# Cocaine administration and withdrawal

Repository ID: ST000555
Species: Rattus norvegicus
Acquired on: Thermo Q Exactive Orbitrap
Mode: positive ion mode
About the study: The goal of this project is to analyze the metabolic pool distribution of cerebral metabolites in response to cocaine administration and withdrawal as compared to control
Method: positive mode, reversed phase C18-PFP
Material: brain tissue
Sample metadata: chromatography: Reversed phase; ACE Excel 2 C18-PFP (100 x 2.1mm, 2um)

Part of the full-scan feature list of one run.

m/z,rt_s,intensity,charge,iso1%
772.8,185,5.9e4,-,-
999.1,185,4.0e4,-,-
666.2,185,7.9e4,-,-
776.5,185,7.9e4,-,-
777.8,185,7.2e4,1,48
973.4,185,6.8e4,-,-
647.5,185,4.4e4,-,-
601.3,185,3.8e4,-,-
832.9,185,3.7e4,-,-
787.0,185,3.7e4,-,-
965.6,185,3.5e4,-,-
322.2,185,3.3e4,-,-
998.1,185,3.2e4,-,-
616.7,185,1.5e5,-,-
591.8,185,1.3e5,-,-
754.8,185,9.9e4,-,-
958.5,185,9.9e4,-,-
775.6,185,7.6e4,-,-
808.8,185,6.8e4,-,-
847.9,185,6.1e4,-,-
332.2,185,6.0e4,-,-
704.2,185,5.0e4,-,-
907.5,185,4.2e4,-,-
995.8,185,3.5e4,-,-
697.4,185,3.5e4,-,-
664.9,185,3.3e4,-,-
722.0,185,3.3e4,-,-
481.4,185,3.2e4,-,-
981.3,186,1.5e5,-,-
742.1,186,1.5e5,1,38
736.8,186,1.1e5,-,-
788.4,186,7.8e4,1,59
619.1,186,5.0e4,-,-
720.4,186,4.7e4,-,-
687.7,186,4.0e4,-,-
858.6,186,3.9e4,-,-
797.6,186,3.7e4,-,-
627.8,186,3.6e4,-,-
643.0,186,3.5e4,-,-
279.3,186,1.3e5,1,24
504.5,186,8.8e4,-,-
731.0,186,8.0e4,-,-
578.5,186,6.7e4,1,36
931.5,186,6.0e4,-,-
249.3,186,5.2e4,-,-
795.4,186,4.9e4,-,-
307.4,186,4.7e4,-,-
585.4,186,4.7e4,-,-
957.8,186,4.5e4,-,-
766.6,187,1.0e5,-,-
774.3,187,9.4e4,-,-
777.0,187,7.1e4,-,-
957.4,187,6.2e4,-,-
95.3,187,4.1e4,-,-
867.9,187,3.9e4,-,-
642.6,187,8.2e4,-,-
619.9,187,7.4e4,-,-
508.0,187,5.5e4,-,-
807.5,187,5.3e4,-,-
802.0,187,4.8e4,-,-
899.6,187,4.4e4,-,-
669.3,187,4.4e4,-,-
749.8,187,4.0e4,-,-
712.8,187,3.8e4,1,73
700.3,187,3.7e4,-,-
611.7,187,3.7e4,-,-
600.7,187,3.4e4,-,-
763.9,187,1.1e5,-,-
976.9,187,1.0e5,-,-
637.0,187,6.9e4,-,-
817.5,187,6.9e4,1,74
772.2,187,6.0e4,-,-
675.0,187,5.9e4,-,-
172.2,187,5.4e4,-,-
729.9,187,4.5e4,-,-
838.1,187,4.1e4,-,-
655.9,187,3.8e4,-,-
742.8,187,3.8e4,-,-
661.7,187,3.7e4,-,-
976.1,188,1.5e5,1,41
753.1,188,1.2e5,-,-
853.6,188,6.8e4,-,-
637.4,188,4.5e4,-,-
650.1,188,4.1e4,-,-
205.2,188,4.0e4,-,-
689.8,188,3.8e4,-,-
584.0,188,3.5e4,-,-
821.2,188,3.3e4,-,-
652.0,188,9.1e4,-,-
776.3,188,8.7e4,-,-
815.1,188,7.3e4,-,-
809.2,188,6.2e4,-,-
737.8,188,5.1e4,-,-
764.5,188,4.7e4,-,-
588.2,188,4.6e4,-,-
665.3,188,4.1e4,-,-
833.8,188,4.1e4,-,-
631.3,188,3.9e4,-,-
956.8,188,3.2e4,-,-
267.2,189,1.5e5,1,28
